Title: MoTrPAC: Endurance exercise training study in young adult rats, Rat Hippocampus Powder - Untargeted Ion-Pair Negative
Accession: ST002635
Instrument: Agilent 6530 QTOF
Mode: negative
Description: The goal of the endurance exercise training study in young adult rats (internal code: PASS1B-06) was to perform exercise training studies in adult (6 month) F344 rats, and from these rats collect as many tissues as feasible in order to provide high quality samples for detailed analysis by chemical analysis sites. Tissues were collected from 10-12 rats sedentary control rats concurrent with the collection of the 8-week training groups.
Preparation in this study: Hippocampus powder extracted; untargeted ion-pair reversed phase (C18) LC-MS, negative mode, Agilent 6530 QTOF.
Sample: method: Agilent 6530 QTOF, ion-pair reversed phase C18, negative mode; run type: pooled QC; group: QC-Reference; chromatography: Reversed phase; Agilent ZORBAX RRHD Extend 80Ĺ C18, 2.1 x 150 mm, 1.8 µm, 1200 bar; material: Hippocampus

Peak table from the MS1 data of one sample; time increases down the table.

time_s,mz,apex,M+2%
974,460.183,7.6e2,-
974,1168.700,7.6e2,-
974,618.297,7.4e2,-
974,532.436,6.8e2,-
974,590.391,6.3e2,-
974,846.529,6.2e2,-
975,949.880,1.8e3,-
975,568.315,1.1e3,-
975,768.548,8.9e2,-
975,706.547,8.4e2,-
975,1039.229,8.3e2,-
975,771.480,7.7e2,-
975,827.782,7.3e2,-
975,450.237,6.9e2,-
976,974.180,1.8e3,-
976,494.329,1.4e3,-
976,554.300,6.7e2,-
976,987.681,6.0e2,-
977,1059.157,1.5e3,-
977,1144.135,1.3e3,-
977,1040.032,7.4e2,-
978,1038.019,1.8e3,-
978,963.175,6.9e2,-
978,897.232,6.7e2,-
979,573.487,2.2e3,-
979,546.317,1.5e3,-
979,546.274,7.5e2,-
979,975.180,7.4e2,-
979,609.264,7.4e2,-
979,474.978,7.3e2,-
979,1089.982,7.1e2,-
979,997.737,6.5e2,-
979,741.648,5.9e2,-
980,791.583,2.0e3,-
980,551.505,1.4e3,-
980,351.252,8.8e2,-
980,954.252,7.5e2,-
980,1160.941,7.3e2,-
980,729.590,7.2e2,-
980,919.020,7.1e2,-
980,1060.159,6.5e2,-
980,1138.683,5.9e2,-
981,1122.996,2.0e3,-
981,896.976,9.9e2,-
981,913.767,7.9e2,-
981,1005.003,7.6e2,-
981,744.598,6.5e2,-
981,960.588,6.0e2,-
982,569.361,1.2e3,-
983,492.320,1.3e3,-
983,580.116,7.3e2,-
984,297.152,1.2e3,-
984,444.315,9.7e2,-
984,481.123,9.2e2,-
984,1063.127,7.1e2,-
984,830.628,6.9e2,-
984,1124.002,6.0e2,-
985,474.244,2.2e3,-
985,589.522,1.3e3,-
985,477.220,1.1e3,-
985,443.248,1.1e3,-
985,854.300,1.1e3,-
985,1124.211,9.3e2,-
985,506.244,9.2e2,-
985,112.986,8.1e2,-
985,566.382,8.0e2,-
985,1101.712,7.6e2,-
985,1173.952,6.8e2,-
985,644.932,6.6e2,-
985,975.896,6.6e2,-
986,569.354,1.1e3,-
986,637.518,1.1e3,-
986,763.585,9.4e2,-
986,998.744,7.9e2,-
986,746.619,6.2e2,-
986,444.248,6.1e2,-
987,468.286,1.1e3,-
987,769.320,9.1e2,-
987,931.754,8.3e2,-
987,1165.926,8.1e2,-
987,1109.230,7.3e2,-
987,641.960,7.2e2,-
987,704.565,6.1e2,-
988,467.288,1.4e3,-
988,410.162,1.1e3,-
988,562.931,7.7e2,-
988,357.281,7.4e2,-
988,885.611,7.1e2,-
988,1066.933,6.4e2,-
988,990.987,6.3e2,-
988,598.970,6.2e2,-
988,1146.931,5.9e2,-
989,436.230,1.7e3,-
989,684.344,1.1e3,-
989,870.564,1.0e3,-
989,929.112,1.0e3,-
989,913.584,9.6e2,-
989,931.530,9.1e2,-
989,466.331,8.6e2,-
989,920.029,6.4e2,-
989,1053.698,5.9e2,-
990,1003.998,8.7e2,-
990,1167.696,8.7e2,-
990,417.323,8.3e2,-
990,352.252,8.0e2,-
990,939.279,7.3e2,-
990,1039.230,6.8e2,-
990,747.616,6.2e2,-
991,354.227,1.9e3,-
991,351.252,1.8e3,-
991,912.762,8.8e2,-
991,937.881,8.0e2,-
991,433.254,7.8e2,-
992,297.155,1.2e3,-
992,390.314,1.0e3,-
992,910.994,6.6e2,-
993,906.011,9.5e2,-
993,736.057,9.1e2,-
993,781.082,8.7e2,-
993,750.073,7.9e2,-
993,852.540,7.8e2,-
993,992.525,7.6e2,-
993,495.140,7.4e2,-
993,846.777,6.5e2,-
994,748.485,1.7e3,-
994,937.576,1.0e3,-
994,797.560,6.8e2,-
994,1088.979,6.4e2,-
994,827.783,6.1e2,-
995,387.026,8.0e2,-
995,826.016,7.1e2,-
995,965.504,6.1e2,-
996,878.559,1.5e3,-
996,459.329,1.3e3,-
996,805.566,9.1e2,-
996,651.079,8.6e2,-
996,570.329,8.1e2,-
996,716.459,6.4e2,-
996,958.614,5.9e2,-
997,963.540,1.1e3,-
997,885.601,1.1e3,-
997,1080.948,8.1e2,-
997,460.330,6.4e2,-
997,908.547,6.2e2,-
998,729.595,1.8e3,-
998,572.315,1.3e3,-
998,745.623,1.1e3,-
998,995.972,8.8e2,-
998,377.268,8.1e2,-
998,595.993,7.9e2,-
998,856.500,6.2e2,-
998,1186.690,6.2e2,-
999,295.265,2.2e3,-
999,878.512,1.7e3,-
999,568.397,1.5e3,-
999,572.309,1.2e3,-
999,920.492,9.7e2,-
999,780.557,9.0e2,-
999,1077.143,8.6e2,-
999,493.321,7.9e2,-
999,683.948,7.2e2,-
999,752.542,6.8e2,-
1000,886.581,1.2e3,-
1000,1075.964,7.7e2,-
1000,1188.431,7.4e2,-
1001,852.495,9.3e2,-
1001,641.957,8.2e2,-
1001,576.376,7.2e2,-
1001,836.524,6.9e2,-
1002,901.600,1.1e3,-
1002,874.586,9.6e2,-
1002,1133.450,9.3e2,-
1002,410.159,9.1e2,-
1002,803.636,7.8e2,-
1002,1048.511,7.5e2,-
1002,890.584,6.2e2,-
1002,1123.997,6.0e2,-
1003,571.371,1.2e3,-
1003,826.601,9.6e2,-
1003,784.540,6.4e2,-
1003,633.044,6.0e2,-
1003,1124.207,5.9e2,-
1004,961.535,1.8e3,-
1004,589.390,9.7e2,-
1004,654.585,7.6e2,-
1004,1005.472,7.4e2,-
1004,352.246,6.0e2,-
1004,783.550,5.8e2,-
1005,1103.456,1.2e3,-
1005,963.490,1.0e3,-
1005,556.980,8.6e2,-
1005,590.390,7.8e2,-
1005,554.366,7.8e2,-
1005,568.318,7.6e2,-
1005,811.999,6.1e2,-
1006,1146.202,2.2e3,-
1006,618.296,6.9e2,-
1006,777.574,6.3e2,-
1006,884.745,6.3e2,-
1007,835.524,1.4e3,-
1007,415.325,1.3e3,-
1007,718.339,1.2e3,-
1007,879.661,8.2e2,-
1007,914.602,7.9e2,-
1007,333.279,7.1e2,-
1007,707.548,6.6e2,-
1008,544.281,2.0e3,-
1008,1046.507,1.6e3,-
1008,902.587,6.2e2,-
1009,824.605,1.7e3,-
1009,879.530,1.1e3,-
1009,785.579,1.0e3,-
1009,929.541,8.5e2,-
1009,920.504,8.2e2,-
1009,511.016,7.8e2,-
1009,749.563,7.8e2,-
1009,834.657,7.7e2,-
1009,680.974,6.3e2,-
1010,410.163,1.2e3,-
1010,390.001,8.1e2,-
1010,776.586,7.4e2,-
1010,447.272,7.2e2,-
1011,923.864,1.0e3,-
1011,513.991,8.8e2,-
1011,772.664,8.4e2,-
1011,312.172,8.1e2,-
1011,477.950,8.1e2,-
1011,659.376,7.9e2,-
1011,1135.457,7.3e2,-
1011,1013.512,6.8e2,-
1011,1134.450,6.4e2,-
1011,557.322,6.3e2,-
1012,747.332,1.2e3,-
1012,1132.493,9.7e2,-
1012,1002.260,9.4e2,-
1012,917.285,9.0e2,-
1012,636.010,8.7e2,-
1012,1188.436,8.2e2,-
1012,112.986,7.9e2,-
1012,778.575,7.5e2,-
1012,713.629,7.4e2,-
1012,818.520,7.2e2,-
1012,835.049,6.8e2,-
1012,904.528,6.4e2,-
1013,878.513,2.2e3,-
1013,832.307,1.2e3,-
1013,638.984,7.6e2,-
1014,880.528,1.3e3,-
1014,561.358,8.4e2,-
1014,917.543,7.3e2,-
1014,705.598,6.7e2,-
1014,1183.462,6.2e2,-
1014,495.332,5.9e2,-
1014,862.572,5.9e2,-
1014,718.013,5.9e2,-
1015,340.208,1.1e3,-
1015,1049.473,9.2e2,-
1015,642.373,8.8e2,-
1015,781.559,8.4e2,-
1015,946.562,6.9e2,-
1016,824.599,1.9e3,-
1016,768.526,1.7e3,-
1016,610.408,1.2e3,-
1016,878.654,1.2e3,-
1016,484.277,1.1e3,-
1016,903.563,1.1e3,-
1016,959.614,8.0e2,-
1016,836.532,7.9e2,-
1016,965.502,7.6e2,-
1016,562.930,6.3e2,-
1016,738.533,5.9e2,-
1017,820.587,1.8e3,-
1017,613.384,1.8e3,-
1017,863.623,9.2e2,-
1017,758.652,7.5e2,-
1017,1017.600,6.4e2,-
1018,879.517,1.4e3,-
1018,928.536,1.3e3,-
1018,474.978,1.1e3,-
1018,776.575,1.0e3,-
1018,852.499,8.7e2,-
1018,863.576,8.3e2,-
1018,930.545,7.6e2,-
1018,876.626,6.6e2,-
1019,1018.597,6.8e2,-
1019,1040.032,5.8e2,-
1020,561.486,1.6e3,-
1020,620.200,1.4e3,-
1020,760.480,1.1e3,-
1020,834.650,1.1e3,-
1020,814.555,8.4e2,-
1020,539.504,7.7e2,-
1020,833.667,7.6e2,-
1021,734.505,2.2e3,-
1021,510.254,2.0e3,-
1021,617.227,2.0e3,-
1021,538.196,1.9e3,-
1021,753.524,1.8e3,-
1021,1042.841,1.3e3,-
1021,467.172,1.0e3,-
1021,1064.824,9.8e2,-
1021,496.307,8.8e2,-
1021,961.597,7.9e2,-
1021,955.780,7.5e2,-
1021,623.572,7.4e2,-
1021,715.583,6.4e2,-
1022,614.251,2.1e3,-
1022,983.818,2.0e3,-
1022,431.225,1.6e3,-
1022,507.279,1.4e3,-
1022,873.776,1.4e3,-
1022,513.228,1.2e3,-
1022,759.475,1.1e3,-
1022,977.777,1.1e3,-
1022,1025.916,1.1e3,-
1022,1089.840,9.2e2,-
1022,1044.880,7.9e2,-
1022,592.256,7.5e2,-
1022,786.535,7.5e2,-
1022,988.794,7.2e2,-
1022,826.598,7.2e2,-
1023,652.504,2.2e3,-
1023,465.176,1.8e3,-
1023,611.278,1.8e3,-
1023,1014.811,1.5e3,-
1023,955.656,1.3e3,-
1023,731.534,1.2e3,-
1023,748.568,1.1e3,-
1023,699.229,8.3e2,-
1023,893.641,6.9e2,-
1024,626.549,1.5e3,-
1024,955.902,1.2e3,-
1024,736.520,8.6e2,-
1024,911.640,8.2e2,-
1024,707.554,7.7e2,-
1025,912.628,7.4e2,-
1025,752.545,7.2e2,-
1025,773.663,6.0e2,-
1026,700.512,1.6e3,-
1026,668.403,1.4e3,-
1026,925.850,8.2e2,-
1026,894.641,8.0e2,-
1026,952.532,7.2e2,-
1027,698.539,1.5e3,-
1027,605.407,1.5e3,-
1027,1018.587,9.3e2,-
1027,964.495,8.5e2,-
1027,675.542,8.2e2,-
1027,908.660,7.2e2,-
1027,833.653,6.2e2,-
1028,479.236,2.2e3,-
1028,572.314,1.5e3,-
1028,491.190,1.2e3,-
1028,861.567,1.1e3,-
1028,836.637,1.1e3,-
1028,454.266,1.1e3,-
1028,723.552,9.3e2,-
1028,832.662,9.1e2,-
1028,496.314,8.8e2,-
1028,511.018,8.2e2,-
1028,729.514,6.9e2,-
1028,979.591,6.9e2,-
1028,637.291,6.8e2,-
1028,1049.471,6.4e2,-
1029,1055.890,1.9e3,43
1029,564.346,1.6e3,-
1029,962.546,1.5e3,-
1029,555.290,1.5e3,-
1029,955.647,1.3e3,-
1029,561.240,1.2e3,-
1029,1009.833,1.2e3,-
1029,639.577,1.1e3,-
1029,931.534,9.9e2,-
1029,879.650,8.3e2,-
1029,938.626,7.9e2,-
1029,410.162,6.6e2,-
1029,643.242,6.0e2,-
1030,697.536,2.1e3,-
1030,1037.874,2.0e3,47
1030,768.541,1.5e3,-
1030,1040.876,8.3e2,-
1030,965.506,7.0e2,-
1030,821.031,6.3e2,-
1030,895.620,5.9e2,-
1031,451.289,1.2e3,-
1031,863.576,9.1e2,-
1031,545.285,8.5e2,-
1031,1016.735,8.0e2,-
1031,922.577,7.9e2,-
1031,835.648,6.9e2,-
1032,1133.447,1.4e3,-
1032,813.593,8.6e2,-
1033,748.586,1.4e3,-
1033,815.521,1.0e3,-
1033,614.253,1.0e3,-
1033,1101.712,9.2e2,-
1033,680.976,7.6e2,-
1033,954.039,7.0e2,-
1034,684.399,2.2e3,-
1034,446.331,1.3e3,-
